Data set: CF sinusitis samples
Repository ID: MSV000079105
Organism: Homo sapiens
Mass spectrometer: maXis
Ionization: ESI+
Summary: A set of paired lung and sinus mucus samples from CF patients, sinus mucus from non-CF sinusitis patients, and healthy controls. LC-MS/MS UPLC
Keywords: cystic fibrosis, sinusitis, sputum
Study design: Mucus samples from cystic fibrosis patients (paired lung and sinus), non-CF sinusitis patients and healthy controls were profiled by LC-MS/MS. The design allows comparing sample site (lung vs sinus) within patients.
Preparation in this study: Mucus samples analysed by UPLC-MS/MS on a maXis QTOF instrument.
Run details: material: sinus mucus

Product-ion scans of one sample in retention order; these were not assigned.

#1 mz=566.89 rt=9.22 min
```text
"104.11","102"
"144.93","113"
"158.96","153"
"166.07","104"
"226.61","104"
"226.95","1000"
"227.96","117"
"294.94","113"
"387.85","93"
"388.86","100"
```

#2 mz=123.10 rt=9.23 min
```text
"92.05","269"
"103.05","265"
"105.06","290"
"106.07","1000"
"107.07","454"
"120.08","202"
"121.09","302"
"123.10","202"
```

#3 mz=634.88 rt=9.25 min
```text
"150.13","234"
"158.96","283"
"200.95","185"
"209.08","182"
"226.95","1000"
"227.09","188"
"228.96","185"
"568.82","222"
"604.75","204"
"631.50","201"
```

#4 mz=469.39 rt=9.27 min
```text
"129.99","195"
"173.12","292"
"227.96","225"
"274.86","202"
"281.14","243"
"378.85","195"
"398.88","243"
"455.11","202"
"467.55","214"
"469.39","1000"
```

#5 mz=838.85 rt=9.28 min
```text
"178.11","427"
"226.95","855"
"362.93","462"
"430.92","1000"
"451.37","469"
"566.90","448"
"653.58","455"
"689.31","427"
"768.49","517"
"836.60","448"
```

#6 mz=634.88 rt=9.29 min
```text
"158.97","364"
"166.09","201"
"218.10","192"
"226.95","1000"
"294.95","210"
"362.94","266"
"423.24","183"
"473.95","189"
"576.34","192"
"631.49","175"
```

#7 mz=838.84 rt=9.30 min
```text
"323.15","669"
"362.93","1000"
"430.92","777"
"522.60","536"
"566.89","696"
"614.46","491"
"634.88","581"
"768.48","536"
"836.55","500"
"836.63","500"
```

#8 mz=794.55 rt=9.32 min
```text
"133.08","299"
"184.08","500"
"318.72","286"
"413.28","291"
"503.21","265"
"597.72","265"
"606.55","265"
"725.56","1000"
"726.58","620"
"727.57","299"
```

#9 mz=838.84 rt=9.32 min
```text
"221.15","330"
"226.95","514"
"353.89","325"
"362.92","330"
"367.44","377"
"430.92","1000"
"498.91","670"
"566.90","519"
"634.87","358"
"680.62","458"
```

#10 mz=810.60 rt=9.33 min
```text
"158.97","246"
"165.01","235"
"184.07","658"
"336.94","331"
"401.74","276"
"628.52","353"
"631.55","243"
"751.53","761"
"779.47","243"
"810.61","1000"
```

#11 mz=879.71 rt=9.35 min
```text
"177.12","456"
"179.07","517"
"184.08","792"
"343.70","429"
"656.76","416"
"751.52","604"
"796.68","543"
"810.61","1000"
"811.61","483"
"877.68","517"
```

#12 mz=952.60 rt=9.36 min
```text
"158.97","170"
"226.95","110"
"274.17","127"
"430.91","113"
"676.88","111"
"775.78","115"
"884.62","1000"
"885.62","482"
"887.64","203"
"906.59","210"
```

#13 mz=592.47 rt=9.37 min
```text
"104.11","824"
"105.11","471"
"181.03","285"
"184.08","534"
"265.11","280"
"310.31","285"
"369.30","295"
"589.44","352"
"590.46","736"
"592.48","1000"
```

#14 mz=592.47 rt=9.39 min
```text
"104.11","281"
"158.96","294"
"166.07","250"
"184.08","241"
"247.17","307"
"253.10","241"
"278.90","250"
"571.07","285"
"576.68","298"
"592.48","1000"
```

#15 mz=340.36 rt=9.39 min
```text
"123.04","264"
"129.98","154"
"159.08","264"
"182.46","249"
"205.05","264"
"337.76","144"
"340.36","1000"
"340.44","119"
```

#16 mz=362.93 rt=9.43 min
```text
"48.60","220"
"90.99","204"
"92.98","188"
"158.97","1000"
"226.95","608"
"263.09","188"
"294.94","184"
"305.18","236"
"361.24","308"
"363.25","504"
```

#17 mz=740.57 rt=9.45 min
```text
"164.01","163"
"184.08","234"
"200.96","163"
"224.47","171"
"265.96","269"
"278.95","153"
"311.30","181"
"353.30","158"
"577.79","151"
"740.57","1000"
```

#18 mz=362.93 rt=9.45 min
```text
"90.98","201"
"158.97","1000"
"162.95","169"
"226.96","375"
"300.89","189"
"305.13","186"
"312.72","221"
"321.10","151"
"363.20","163"
"363.25","372"
```

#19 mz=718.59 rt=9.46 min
```text
"184.07","328"
"200.96","279"
"226.96","390"
"242.93","321"
"282.28","331"
"381.31","300"
"538.52","1000"
"539.52","331"
"556.53","634"
"557.54","376"
```

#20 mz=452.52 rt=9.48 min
```text
"160.97","92"
"164.92","90"
"191.11","95"
"228.28","92"
"242.29","192"
"249.11","74"
"322.89","86"
"330.12","84"
"452.46","81"
"452.52","1000"
```

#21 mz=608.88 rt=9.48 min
```text
"135.00","338"
"200.95","1000"
"223.10","401"
"226.96","578"
"270.98","352"
"317.94","359"
"331.30","373"
"336.93","641"
"364.17","451"
"608.86","338"
```

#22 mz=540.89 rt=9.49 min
```text
"181.96","293"
"200.95","1000"
"226.95","419"
"270.99","414"
"289.13","308"
"295.13","364"
"336.93","626"
"378.90","308"
"385.24","318"
"407.84","399"
```

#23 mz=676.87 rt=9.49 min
```text
"133.09","175"
"184.07","308"
"200.95","480"
"265.97","373"
"266.14","201"
"336.93","1000"
"472.92","192"
"491.19","178"
"539.81","175"
"673.92","186"
```

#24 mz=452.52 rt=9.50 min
```text
"230.93","64"
"255.02","68"
"256.30","64"
"321.99","60"
"347.22","72"
"387.19","74"
"409.46","56"
"449.30","64"
"450.25","55"
"452.52","1000"
```

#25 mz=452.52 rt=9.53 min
```text
"135.00","65"
"200.24","59"
"286.31","53"
"301.14","59"
"357.27","67"
"365.16","82"
"366.59","74"
"385.18","54"
"403.20","77"
"452.52","1000"
```

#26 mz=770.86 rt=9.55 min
```text
"158.96","252"
"184.08","228"
"226.95","1000"
"227.95","126"
"294.94","164"
"333.27","139"
"362.93","363"
"442.29","151"
"590.28","130"
"609.54","145"
```

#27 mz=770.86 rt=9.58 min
```text
"113.13","189"
"184.08","356"
"226.95","1000"
"229.15","192"
"265.97","189"
"294.95","212"
"362.93","353"
"430.92","472"
"491.25","203"
"770.58","280"
```

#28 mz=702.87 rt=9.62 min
```text
"158.97","68"
"183.91","66"
"184.07","1000"
"185.08","80"
"226.95","601"
"294.94","132"
"337.28","65"
"352.90","68"
"362.93","139"
"364.93","72"
```

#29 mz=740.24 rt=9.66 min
```text
"135.01","162"
"184.08","154"
"226.95","314"
"381.30","154"
"434.91","170"
"699.22","813"
"700.22","304"
"701.21","364"
"702.21","240"
"738.56","1000"
```

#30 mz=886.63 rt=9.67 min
```text
"184.07","296"
"200.97","337"
"205.12","322"
"285.95","332"
"287.79","332"
"610.30","342"
"699.52","307"
"813.20","286"
"884.62","377"
"886.63","1000"
```
